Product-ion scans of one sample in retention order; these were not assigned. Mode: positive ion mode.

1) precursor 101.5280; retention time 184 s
high [50-100%]: 56.965 / 79.018. mid [15-50%]: 70.013 / 88.024.

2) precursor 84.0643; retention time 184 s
high [50-100%]: 56.050. low [0-15%]: 60.958 / 67.055.

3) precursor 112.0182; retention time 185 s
high [50-100%]: 77.013 / 89.002 / 98.007. mid [15-50%]: 56.965 / 68.008 / 86.019. low [0-15%]: 61.040 / 70.942.

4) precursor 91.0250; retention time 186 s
high [50-100%]: 56.965. low [0-15%]: 78.895 / 79.018 / 88.023.

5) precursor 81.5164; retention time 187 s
high [50-100%]: 56.965.

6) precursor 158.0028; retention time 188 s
high [50-100%]: 97.008 / 106.992 / 125.003. mid [15-50%]: 78.997. low [0-15%]: 120.024 / 130.008 / 148.018.

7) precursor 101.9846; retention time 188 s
high [50-100%]: 56.965. mid [15-50%]: 79.018 / 88.023. low [0-15%]: 70.013.

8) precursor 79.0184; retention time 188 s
high [50-100%]: 56.965 / 79.022. mid [15-50%]: 63.998. low [0-15%]: 61.011 / 67.511 / 71.420 / 71.423 / 72.994.

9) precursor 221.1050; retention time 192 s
high [50-100%]: 174.985. mid [15-50%]: 90.977 / 198.001. low [0-15%]: 156.974 / 179.990.

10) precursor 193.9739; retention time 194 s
high [50-100%]: 135.044. mid [15-50%]: 58.066 / 107.049.

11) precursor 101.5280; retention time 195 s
high [50-100%]: 56.965 / 79.018. mid [15-50%]: 70.013 / 88.024.

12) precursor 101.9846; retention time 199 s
high [50-100%]: 56.965 / 79.018. mid [15-50%]: 88.024. low [0-15%]: 70.013.

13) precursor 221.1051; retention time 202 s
high [50-100%]: 174.985. mid [15-50%]: 90.977 / 198.001. low [0-15%]: 156.974 / 179.990.

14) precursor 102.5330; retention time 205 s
high [50-100%]: 56.965. mid [15-50%]: 79.018 / 88.024. low [0-15%]: 70.013.

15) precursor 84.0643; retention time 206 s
high [50-100%]: 56.050 / 57.071. low [0-15%]: 55.055.

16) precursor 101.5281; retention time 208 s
high [50-100%]: 56.965 / 79.018. mid [15-50%]: 70.013 / 88.024.

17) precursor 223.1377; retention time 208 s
high [50-100%]: 176.980 / 199.996. mid [15-50%]: 72.081. low [0-15%]: 158.970 / 174.985 / 181.986 / 194.991 / 212.095.

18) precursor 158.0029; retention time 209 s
high [50-100%]: 97.008 / 106.992 / 125.003. mid [15-50%]: 78.998. low [0-15%]: 120.024 / 130.008 / 148.018.

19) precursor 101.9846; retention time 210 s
high [50-100%]: 56.965. mid [15-50%]: 79.018 / 88.024. low [0-15%]: 70.013.

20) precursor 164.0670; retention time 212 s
high [50-100%]: 100.025. mid [15-50%]: 82.014 / 118.035 / 123.040 / 140.982 / 141.025. low [0-15%]: 56.965 / 72.081 / 117.966 / 120.102 / 128.081 / 139.982.

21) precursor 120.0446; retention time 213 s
high [50-100%]: 102.092. mid [15-50%]: 97.008 / 120.044. low [0-15%]: 60.958 / 78.997.

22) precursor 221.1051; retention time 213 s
high [50-100%]: 174.985. mid [15-50%]: 90.977 / 198.001. low [0-15%]: 156.974 / 179.990.

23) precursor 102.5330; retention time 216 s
high [50-100%]: 56.965. mid [15-50%]: 79.018 / 88.024. low [0-15%]: 70.013.

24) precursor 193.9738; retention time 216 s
high [50-100%]: 135.044. mid [15-50%]: 58.066 / 107.049.

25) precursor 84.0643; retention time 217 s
high [50-100%]: 56.050. low [0-15%]: 57.071.

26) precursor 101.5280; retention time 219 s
high [50-100%]: 56.965 / 79.018. mid [15-50%]: 70.013 / 88.024.

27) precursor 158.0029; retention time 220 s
high [50-100%]: 97.008 / 106.992 / 125.003. mid [15-50%]: 78.998. low [0-15%]: 56.965 / 120.024 / 130.008 / 148.018.

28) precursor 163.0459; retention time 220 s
high [50-100%]: 139.982 / 140.030. mid [15-50%]: 80.946 / 116.966 / 163.046. low [0-15%]: 56.965 / 84.960 / 98.956 / 105.034 / 122.019 / 138.034.

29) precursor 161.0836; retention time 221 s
high [50-100%]: 138.034. mid [15-50%]: 56.965 / 84.960 / 113.964 / 137.987. low [0-15%]: 60.958 / 72.938 / 78.950 / 105.070 / 114.971 / 120.023.

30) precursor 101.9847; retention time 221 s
high [50-100%]: 56.966 / 79.018. mid [15-50%]: 88.024. low [0-15%]: 70.013.

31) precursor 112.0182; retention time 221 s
high [50-100%]: 56.966 / 77.013 / 89.002. mid [15-50%]: 68.008 / 86.019 / 98.008. low [0-15%]: 61.041 / 70.943 / 84.081 / 88.024.

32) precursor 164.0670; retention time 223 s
high [50-100%]: 100.025. mid [15-50%]: 82.014 / 118.035 / 123.041 / 141.025. low [0-15%]: 117.966 / 140.982.

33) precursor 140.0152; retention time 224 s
high [50-100%]: 74.097. mid [15-50%]: 56.966 / 116.966. low [0-15%]: 80.946 / 114.089.

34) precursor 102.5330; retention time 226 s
high [50-100%]: 56.965. mid [15-50%]: 79.018 / 88.024. low [0-15%]: 70.013.

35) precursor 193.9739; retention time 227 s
high [50-100%]: 135.044. mid [15-50%]: 58.066 / 107.049.

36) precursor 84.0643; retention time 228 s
high [50-100%]: 56.050. low [0-15%]: 57.071.

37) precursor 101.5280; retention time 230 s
high [50-100%]: 56.965 / 79.018. mid [15-50%]: 70.013 / 88.024.

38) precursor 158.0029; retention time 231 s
high [50-100%]: 97.008 / 106.992 / 125.003. mid [15-50%]: 78.998. low [0-15%]: 56.966 / 120.024 / 130.008 / 148.018.

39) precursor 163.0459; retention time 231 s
high [50-100%]: 140.030 / 163.046. mid [15-50%]: 80.946 / 116.966 / 139.982. low [0-15%]: 84.960 / 98.956 / 105.034 / 122.019 / 138.034.

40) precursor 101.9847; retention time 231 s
high [50-100%]: 56.965. mid [15-50%]: 79.018 / 88.024. low [0-15%]: 70.013.

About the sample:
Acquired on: Q Exactive Plus
Method: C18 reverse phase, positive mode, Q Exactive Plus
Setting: city: Coos Bay
State: OR
Extract: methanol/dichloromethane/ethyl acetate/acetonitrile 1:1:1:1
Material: backyard soil
Title: Universtiy of Oklahoma USA soils 2019
Tags: soil, citizen science
MassIVE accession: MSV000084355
